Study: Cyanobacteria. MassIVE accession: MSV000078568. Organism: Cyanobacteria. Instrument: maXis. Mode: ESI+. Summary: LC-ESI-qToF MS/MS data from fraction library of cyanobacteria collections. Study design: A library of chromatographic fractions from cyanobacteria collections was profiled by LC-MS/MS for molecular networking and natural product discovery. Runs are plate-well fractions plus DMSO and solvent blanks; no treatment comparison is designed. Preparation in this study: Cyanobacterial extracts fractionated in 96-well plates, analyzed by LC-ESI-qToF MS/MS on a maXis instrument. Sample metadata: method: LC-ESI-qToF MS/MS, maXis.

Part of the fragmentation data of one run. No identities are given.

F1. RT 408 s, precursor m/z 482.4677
#M/Z	I(rel)
105.8758	179
133.0841	214
160.0844	268
177.1106	209
195.0055	179
227.2346	189
245.1137	174
271.2706	244
279.8944	224
281.2047	179
283.1739	383
283.2008	278
284.1730	234
287.1233	179
299.8793	283
310.1512	209
324.0839	219
350.9968	234
359.2081	204
363.8167	189
401.1883	234
404.7484	209
418.8974	184
434.8653	224
436.2071	204
452.2483	209
462.0453	179
465.3737	999
465.7150	179
466.3811	343
467.3901	124
468.3647	174
480.3205	209
480.5518	249

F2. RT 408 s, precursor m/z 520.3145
#M/Z	I(rel)
135.0500	208
181.0527	194
186.0523	180
204.0640	180
245.0763	194
254.9296	282
265.2104	166
269.2190	231
279.8545	236
300.2241	208
305.0614	171
320.1685	213
322.7022	268
333.1656	176
345.3367	162
396.8386	166
401.0966	171
405.2170	259
413.2094	217
418.2458	171
425.1371	166
426.0199	166
428.8717	199
452.2149	162
454.8685	166
486.1443	166
517.3713	999
518.3723	971

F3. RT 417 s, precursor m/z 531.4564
#M/Z	I(rel)
153.0513	599
154.0872	599
154.9953	676
163.8560	568
171.0573	553
182.9107	814
205.0716	568
224.0323	691
233.1533	645
252.1183	830
256.1576	999
300.1652	584
327.8785	553
331.8442	630
350.8995	553
354.0984	553
369.2465	661
402.2930	553
413.4316	830
415.1777	645
443.8054	384
445.1483	538
453.3835	568
457.0909	661
462.2203	645
469.7998	584
469.8387	538
484.9815	568
488.1999	615
489.1107	645
492.2897	691
510.6799	738
511.3053	568
529.2562	553
529.3453	599

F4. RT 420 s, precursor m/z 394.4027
#M/Z	I(rel)
150.0303	101
163.9658	94
177.1103	110
181.0019	83
190.9934	114
195.1215	312
196.1329	97
203.0531	90
208.0814	108
208.1302	103
231.0976	77
233.0989	114
261.9661	88
271.2608	94
288.1767	79
306.1878	53
310.8809	134
315.8313	77
319.0086	101
331.6960	101
337.6787	97
339.1947	112
350.9335	79
359.3167	79
363.0541	110
375.9205	81
377.3202	999
378.3255	114
380.2202	70

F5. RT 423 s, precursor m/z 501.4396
#M/Z	I(rel)
214.9128	436
226.9519	700
240.8726	563
281.8362	574
330.8341	425
358.2840	505
359.1961	494
361.1758	436
379.1557	367
381.1488	436
388.8268	666
399.8663	494
407.8060	471
415.1827	459
417.1805	517
427.9494	436
433.1877	586
440.8259	413
456.2072	471
459.3078	425
462.2642	494
462.8635	425
499.3631	999

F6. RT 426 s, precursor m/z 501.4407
#M/Z	I(rel)
127.0375	516
145.0118	450
158.0562	692
173.0760	571
182.0378	516
200.0567	768
209.1022	450
219.0498	637
226.9532	648
232.9260	648
248.0709	604
262.0372	461
290.0757	549
301.2082	999
313.1419	483
314.8631	560
329.1600	527
360.2043	461
362.9238	757
388.8543	461
389.1880	461
390.8587	604
392.2293	604
396.9541	450
397.1668	714
412.0536	538
415.1740	461
416.8463	505
431.2747	549
448.2160	582
449.1858	648
452.8888	582
481.8055	505
485.2983	494
490.7529	582
499.3617	944

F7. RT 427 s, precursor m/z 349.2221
#M/Z	I(rel)
158.8604	401
162.9709	350
173.0786	342
191.9134	393
209.1568	419
215.1020	478
216.9603	384
230.8921	359
235.1256	419
239.9313	367
240.9807	359
248.9620	419
261.1487	410
267.1690	376
270.3128	999
273.1362	333
282.9065	350
284.8771	393
290.1773	376
295.2240	435
297.9766	401
306.0813	453
306.1209	350
307.1687	359
309.1919	350
309.3004	350
314.9408	427
322.9101	342
324.1703	427
329.2105	453
329.7161	350
330.2189	521
331.8558	444
334.3006	384
339.7304	376
347.2461	751

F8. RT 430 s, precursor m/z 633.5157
#M/Z	I(rel)
159.9988	507
161.0099	579
203.0517	463
226.9467	999
230.0910	854
267.1687	507
279.1956	623
300.3345	521
312.1842	594
362.9213	594
371.1503	536
376.3219	521
381.9921	623
430.9105	507
438.1965	767
458.3306	536
469.0888	521
479.2002	550
485.2714	652
487.0752	579
490.8207	521
522.9155	652
539.0922	521
560.3013	579
567.6327	594
613.3656	594
615.4279	536
630.4554	536
631.4287	434
633.5092	709

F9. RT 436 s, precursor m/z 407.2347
#M/Z	I(rel)
62.9282	60
132.0029	62
147.0783	46
147.1301	60
149.9039	47
154.8126	55
170.9096	45
188.9117	51
189.0508	477
190.0582	71
201.9206	43
207.0782	54
212.1036	41
219.1344	134
226.9473	47
230.0795	44
241.1185	999
242.1181	351
242.1505	46
243.1271	136
244.1275	44
259.1309	129
260.1377	43
271.1926	50
297.9702	59
303.6697	51
306.6809	60
314.0199	47
319.2263	45
333.2465	47
340.8654	51
349.1915	43
359.2383	58
375.1962	49
391.3315	50
396.2173	58

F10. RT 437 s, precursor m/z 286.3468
#M/Z	I(rel)
149.1275	361
159.0815	948
161.0205	371
165.1228	464
177.0203	999
177.0926	422
186.9144	443
214.1435	443
219.1351	938
220.1405	608
223.0302	412
233.0356	464
244.0622	505
284.2950	525
284.3317	742

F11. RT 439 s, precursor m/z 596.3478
#M/Z	I(rel)
75.8796	56
131.0827	56
133.0627	62
143.0911	58
144.0546	58
145.0628	78
149.0665	76
189.0920	62
191.1421	72
205.0150	67
207.0177	62
209.9463	60
219.1368	999
220.1393	174
231.1042	59
236.8152	71
275.0970	102
327.0652	56
331.1490	68
371.0854	76
373.1857	63
393.1166	70
395.1459	118
398.0890	58
404.6779	80
406.2478	58
415.2516	64
423.1436	115
455.1449	59
485.2719	67
493.2274	99
511.2248	144
511.2637	60
527.8021	58
563.0804	59
589.2064	141

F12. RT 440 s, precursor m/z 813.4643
#M/Z	I(rel)
86.0455	108
121.1005	94
148.0307	79
208.1332	92
211.0317	819
212.0357	175
241.1259	79
281.1088	160
331.1454	86
374.4634	90
387.1761	81
395.4049	103
399.1421	105
405.1373	75
414.1612	77
415.1502	75
427.2496	114
429.1651	999
430.1612	334
431.1547	97
432.1968	92
451.1234	77
483.2570	90
493.3821	92
499.2575	129
499.3065	81
514.2315	103
533.2320	75
542.2955	94
605.8177	99
648.2823	86
716.5210	86
735.8085	99
761.9694	94
809.5173	103
811.4893	105

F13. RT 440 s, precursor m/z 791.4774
#M/Z	I(rel)
64.0829	36
179.0711	35
189.0521	268
190.0529	50
190.1307	37
211.0321	42
219.1366	75
226.9490	39
241.1175	767
242.1209	192
242.9157	36
244.1240	35
247.0717	42
259.1243	47
262.1048	41
321.1383	41
407.1809	999
408.1855	320
409.1893	61
423.1371	39
449.2362	71
469.2789	44
470.2798	35
478.2556	41
481.2681	35
482.2599	51
530.3201	40
597.2897	38
598.8030	39
625.3044	43
699.3939	46
726.1166	38
761.9529	40
763.9047	37
770.7139	41
771.1947	40

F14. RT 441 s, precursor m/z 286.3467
#M/Z	I(rel)
107.0465	500
119.9772	354
135.0523	427
160.0768	327
177.0206	372
195.0306	318
204.9207	390
212.1987	327
215.0935	363
219.1329	999
220.1379	400
223.0207	363
237.8053	400
240.9156	363
244.0584	345
244.1362	418
247.2624	363
268.2955	445
275.0966	409
284.1026	400
284.2972	327
284.3264	454

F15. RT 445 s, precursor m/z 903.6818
#M/Z	I(rel)
217.1569	193
314.8916	193
442.2943	185
460.2292	379
466.3003	181
489.2420	258
493.2349	201
504.2364	274
505.2158	310
519.2324	258
520.2428	999
521.2534	504
542.2729	181
547.2634	209
548.2764	330
560.8350	181
593.2758	189
606.2769	536
623.4892	193
635.2814	419
636.2929	270
647.9182	209
661.2400	197
791.5590	193
798.9288	193
805.8638	201
813.7200	197
820.3311	209
823.3668	238
823.7609	185
836.1640	185
840.7780	205
870.5199	197
900.6148	274
901.4196	226
901.5405	197

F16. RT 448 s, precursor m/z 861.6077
#M/Z	I(rel)
110.0623	369
112.8951	470
226.9559	428
229.1420	395
313.0866	462
371.1631	403
372.2341	403
485.2122	369
593.2908	999
602.8156	378
605.2990	462
619.2997	411
619.4495	437
636.4348	369
663.3931	437
680.3463	428
687.3784	462
705.3759	613
740.6677	411
751.4158	369
756.4001	428
756.7122	546
756.8436	411
765.2889	437
773.9028	420
777.9003	428
780.0781	395
782.6486	395
787.7855	378
793.4357	386
798.4415	369
805.3574	395
815.4622	722
843.4780	378
857.5315	395
858.5125	646

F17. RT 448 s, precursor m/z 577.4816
#M/Z	I(rel)
95.0705	289
158.9613	171
163.1342	223
165.1641	250
215.2697	206
235.1252	337
271.2052	223
284.2482	206
311.1982	215
341.1455	197
368.9312	259
373.9257	267
374.1759	193
379.3864	193
389.1658	180
397.3446	719
397.7490	202
398.3579	372
399.3584	171
407.2408	171
413.3853	202
415.3613	175
421.2696	171
422.2466	223
450.2744	219
451.0791	197
476.2540	184
479.2546	276
493.2490	280
494.2663	197
507.2628	171
510.7772	202
553.2752	543
553.3478	197
554.2894	294
575.4128	999

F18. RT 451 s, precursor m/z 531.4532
#M/Z	I(rel)
95.0669	361
141.0610	379
151.0912	416
177.1065	500
202.0487	370
204.1080	444
219.1397	398
220.9345	425
221.1091	453
236.0055	379
255.9302	361
280.8929	407
301.1684	388
308.2388	453
338.2114	462
350.1941	398
353.2663	509
359.2473	388
398.4050	453
409.3290	472
422.8488	398
437.2540	398
437.8952	398
441.1546	407
464.8894	444
465.0525	610
465.2156	388
466.8847	444
473.8329	379
485.0291	444
486.5250	398
491.1563	407
511.0077	425
528.2487	453
528.7383	453
529.2816	999

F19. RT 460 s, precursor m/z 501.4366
#M/Z	I(rel)
125.0647	194
127.1187	242
135.0021	207
184.0306	233
204.0820	207
226.9492	999
253.1068	251
256.2514	238
263.0928	194
268.0295	202
269.0929	189
299.2018	224
302.9217	180
304.0868	198
320.1487	238
322.8754	194
325.1685	194
329.1828	220
344.8873	207
353.1609	198
362.9116	268
368.1632	229
369.3634	286
406.3817	185
406.8393	220
414.1425	185
427.3747	282
438.8780	268
441.1606	185
447.1100	216
452.2171	180
455.7073	229
458.6567	189
467.2390	216
471.8195	180
499.2772	224

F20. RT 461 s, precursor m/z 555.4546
#M/Z	I(rel)
202.9122	476
221.9322	476
239.0974	558
282.9075	569
288.9184	337
315.0585	441
350.8941	488
418.8709	407
421.1593	511
463.3449	581
464.8199	441
473.2256	302
473.3685	407
474.7684	418
486.2695	569
493.6979	407
512.1007	418
537.3307	616
537.4340	395
553.3807	999

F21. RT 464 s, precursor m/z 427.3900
#M/Z	I(rel)
133.1012	722
139.0847	833
185.1290	740
211.0375	999
226.9492	906
263.0967	870
271.0268	648
275.1284	795
286.3031	870
288.9310	536
300.8647	795
305.1437	758
314.2155	740
330.9411	722
331.1620	814
343.1899	944
360.9700	851
366.2114	666
381.1862	648
408.2628	703
419.2387	722
425.3150	795
425.3701	684

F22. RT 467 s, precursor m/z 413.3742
#M/Z	I(rel)
184.0314	596
200.7949	564
230.9271	757
263.7788	580
271.0600	596
278.9021	999
287.1967	596
324.1692	692
329.8634	580
335.1771	741
337.1003	918
360.8457	709
369.2349	692
371.1627	596
411.3540	596

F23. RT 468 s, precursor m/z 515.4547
#M/Z	I(rel)
97.0271	718
133.0871	828
196.0558	890
221.0406	843
242.9260	624
261.0982	734
300.1394	562
327.0808	562
332.1980	999
335.2852	859
348.1367	859
371.0025	703
385.3117	656
408.1774	562
428.3546	593
431.2680	828
444.3869	687
445.2811	968
455.1128	656
465.9794	593
478.4751	546
484.6513	921
506.5352	624
512.3260	562
512.4161	609
512.8262	546
513.2996	624
513.3740	828

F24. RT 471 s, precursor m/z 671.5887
#M/Z	I(rel)
127.0361	696
149.1308	878
227.1705	833
233.1737	545
348.2790	575
421.3650	530
445.1817	590
457.3489	560
466.8879	545
508.4156	575
509.7988	530
569.0323	575
599.9037	696
603.4288	606
605.2561	606
607.1063	545
609.4627	545
626.7875	545
631.4090	454
658.4472	636
668.3787	363
669.4929	999

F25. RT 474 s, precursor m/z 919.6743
#M/Z	I(rel)
140.1430	180
239.1288	172
514.2438	180
517.1317	212
531.2386	184
533.2404	282
559.2274	184
560.2563	184
561.1962	172
561.2512	172
563.3438	188
575.3834	223
576.2432	180
583.8461	176
591.2554	999
592.2608	196
603.1203	180
609.2804	251
615.3978	176
619.7358	200
677.2983	799
680.2961	180
789.2128	188
800.2388	212
812.8218	180
816.2415	192
827.7118	184
832.5348	216
833.4022	200
836.9053	176
839.1640	184
841.7665	184
869.3328	184
872.3813	172
901.5132	247
916.5728	231

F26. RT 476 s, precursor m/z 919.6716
#M/Z	I(rel)
211.2240	290
240.1823	290
315.0518	258
331.1580	236
332.1661	231
347.0016	231
448.2224	274
477.2627	365
516.2347	371
519.2217	285
524.2714	231
531.2391	623
541.3253	247
553.2784	236
580.2869	247
591.2553	999
592.2576	392
593.2527	274
618.7246	247
659.2766	456
677.2936	736
678.3002	478
754.6450	231
796.6551	231
801.8096	274
805.3360	236
821.9999	242
831.1789	231
833.7581	279
845.6564	328
846.6986	258
851.1700	263
851.5126	258
873.3505	242
874.7707	269
886.5911	413

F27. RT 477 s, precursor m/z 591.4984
#M/Z	I(rel)
411.3618	999
412.3640	270
413.3657	45
429.3726	105
430.3738	37
589.4088	22

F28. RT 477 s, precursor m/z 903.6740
#M/Z	I(rel)
261.0219	273
317.1511	180
431.9104	176
460.2226	658
461.2187	198
473.2300	252
492.2534	500
493.2617	169
498.9144	173
505.2169	345
506.2313	205
515.2378	191
519.2446	651
520.2467	999
521.2534	388
534.2505	288
545.2560	234
547.2728	165
548.2763	352
559.2369	205
575.2711	191
584.3903	165
593.2725	399
606.2850	827
607.2798	165
635.2916	262
636.3044	219
651.1892	244
703.3409	359
773.4433	216
814.5259	169
884.5468	248
885.5444	331
886.5457	324
900.5368	169
901.5447	176

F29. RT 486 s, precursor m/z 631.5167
#M/Z	I(rel)
72.9185	333
158.9590	228
198.1826	239
212.9487	339
226.9507	999
243.9324	233
266.8905	289
288.9211	361
290.9186	250
292.8959	272
297.0579	322
313.2675	600
333.1966	267
338.2550	228
362.9295	616
398.2855	233
408.9703	228
424.8934	760
428.1820	244
430.9118	494
431.9175	233
482.2184	250
504.8168	267
527.2103	244
537.2944	244
563.7775	244
566.8749	228
569.7101	261
577.8248	294
599.1858	261
605.7520	233
611.4628	283
613.4670	272
615.5104	228
628.3784	294
629.3940	478

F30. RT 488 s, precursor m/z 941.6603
#M/Z	I(rel)
156.0346	384
320.1075	444
347.0902	589
348.1013	393
349.3055	393
363.2433	435
405.1408	572
463.1433	700
484.3557	495
536.0377	427
599.3539	384
606.2444	384
611.4012	393
619.2631	521
631.3304	760
632.3397	597
633.2684	444
681.8977	444
699.2659	427
703.3570	999
718.3699	726
742.4334	504
771.0632	418
773.4620	674
803.4417	495
808.8336	418
813.4681	444
839.1026	393
844.2998	401
861.4885	410
876.4183	418
886.1055	487
890.8638	393
892.6767	435
924.5454	726
939.0375	418

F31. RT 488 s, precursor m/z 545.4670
#M/Z	I(rel)
133.1015	732
157.1030	577
174.9706	718
230.0721	493
307.1155	577
343.1427	718
346.8472	605
354.2071	605
385.2745	591
395.1472	549
405.3532	549
435.6960	591
480.4779	493
480.8445	999
527.2170	605
543.3016	534
543.3434	534
545.4706	577

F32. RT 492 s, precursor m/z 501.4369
#M/Z	I(rel)
155.1061	175
158.9656	262
158.9898	201
209.1299	153
211.0947	160
226.9503	999
239.2372	171
246.1269	175
259.1573	175
271.0862	157
283.1334	153
288.9214	211
288.9978	179
297.3062	157
307.2321	219
324.1223	233
354.1847	215
367.2911	211
371.2882	201
400.2162	175
400.8495	179
407.8297	160
415.1873	175
425.8312	157
439.8190	197
459.7554	160
460.2463	350
463.2402	186
465.3719	175
467.2932	157
481.8491	168
490.1952	164
495.2762	368
499.2487	237
499.3634	248
499.7069	168

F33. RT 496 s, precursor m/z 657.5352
#M/Z	I(rel)
180.1017	676
195.0651	630
222.0749	707
226.9451	646
235.1225	615
245.1090	553
254.1373	553
272.2337	553
306.8598	999
320.2168	569
335.1304	676
339.2040	784
353.1914	553
364.3164	600
380.2225	569
380.3467	600
387.3348	738
389.2135	676
390.8606	538
413.2524	584
441.8023	553
444.8701	661
481.8035	661
500.3281	553
541.8024	676
552.3846	661
613.4113	523
615.4020	538
640.4643	538
654.5088	615
655.7978	661

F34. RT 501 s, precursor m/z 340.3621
#M/Z	I(rel)
105.0977	844
108.0276	655
109.0998	603
121.0990	758
123.1226	965
152.9515	792
158.9617	758
184.8841	672
195.1737	638
229.0764	586
238.8271	620
239.2425	758
240.2225	724
251.1288	999
261.2661	809
263.9043	758
272.9140	655
272.9469	741
279.1575	809
279.1861	862
279.2606	603
292.8993	724
293.1192	982
301.3757	689
306.2257	672
322.3134	862
330.7345	707
335.6831	758
337.1032	707
338.2261	620
338.2737	603
338.3428	620

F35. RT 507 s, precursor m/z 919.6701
#M/Z	I(rel)
208.2136	155
223.0347	151
227.0060	158
326.3727	155
373.2053	142
389.1274	195
389.3316	142
401.2923	170
441.3366	158
474.3683	164
477.3745	322
523.3054	148
531.3664	397
532.3607	366
564.3962	151
574.3723	161
591.3994	999
592.4053	785
593.4024	486
622.4451	139
626.3655	151
660.4496	479
672.8900	151
677.4649	435
678.4561	281
686.6281	145
722.6641	155
805.6788	139
817.3835	142
819.5989	158
846.3137	176
846.9740	186
893.6997	158
902.7628	217
908.7294	151
917.7869	233

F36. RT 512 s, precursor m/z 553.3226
#M/Z	I(rel)
107.9656	571
216.9233	642
225.1228	452
226.9475	999
233.1794	488
249.1786	618
289.9145	464
291.1154	547
300.1261	512
309.1620	464
372.2271	500
375.1977	583
403.2867	488
410.4049	488
418.8771	535
421.3358	440
430.9091	512
441.1292	452
452.8573	464
477.4171	726
478.4149	464
487.8694	571
489.7881	440
491.5385	583
492.1432	523
492.1830	547
495.1947	559
497.2876	535
518.3318	476
528.2899	452
535.5292	464
540.4090	535
550.2910	500
550.9169	440
551.0383	512
551.3230	500

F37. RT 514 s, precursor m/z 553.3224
#M/Z	I(rel)
135.0466	156
180.0861	174
225.1860	170
264.1151	159
286.1250	159
288.9218	191
291.2214	156
304.2303	152
313.2816	152
350.1316	145
371.2225	156
375.1638	152
391.2316	184
419.0437	241
419.1804	223
419.3453	145
421.1080	198
424.1688	152
442.3099	159
449.2397	163
484.1231	184
498.7635	209
499.8175	152
508.1153	159
510.1723	188
511.3148	156
532.2375	149
533.8873	174
536.4751	145
542.3090	167
550.4930	145
551.2899	167
551.3672	252
551.4059	156
551.4579	999

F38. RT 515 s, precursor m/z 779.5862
#M/Z	I(rel)
90.9966	451
122.9276	451
151.1112	451
217.1790	432
227.0002	615
229.2077	432
235.1825	442
243.2251	471
285.3046	817
293.2287	519
301.2631	480
307.3028	480
327.2373	480
350.9809	548
392.4066	519
460.9729	451
469.3804	519
470.3837	634
493.5060	595
551.4155	471
552.4244	480
576.9914	500
600.6013	451
601.2210	471
602.9844	817
619.6058	644
639.9368	500
640.9695	442
677.0812	442
692.9459	509
713.4432	759
715.9977	586
728.1672	519
756.3191	509
765.7372	471
777.6520	999

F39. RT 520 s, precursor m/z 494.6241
#M/Z	I(rel)
111.0979	174
157.1737	156
177.1421	156
196.1568	177
221.0357	177
227.0604	148
275.2220	199
280.0687	166
283.3065	152
288.2540	159
289.0573	999
290.0652	166
291.0558	148
305.3610	159
308.3428	206
317.3256	156
335.2988	163
357.3222	159
363.0907	239
368.7284	195
371.8892	192
387.1270	184
402.8987	156
404.0184	195
408.2271	195
425.1002	224
434.3610	156
435.1705	199
447.1802	181
448.4669	268
453.5559	163
490.5899	163
493.0448	170

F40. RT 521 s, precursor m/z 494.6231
#M/Z	I(rel)
152.0519	191
153.2006	338
184.9802	191
227.0593	493
237.2164	182
287.1902	227
287.2611	195
289.0617	999
294.2851	182
357.0782	186
358.0790	213
359.1649	186
374.2195	200
377.8408	195
381.4290	280
383.0638	213
387.3856	191
394.4395	227
409.3864	200
425.0656	244
425.1014	289
439.4296	227
443.3321	284
449.4583	231
455.0878	218
456.0184	200
456.5330	235
474.4659	209
490.0080	227
491.5958	191
492.1169	191
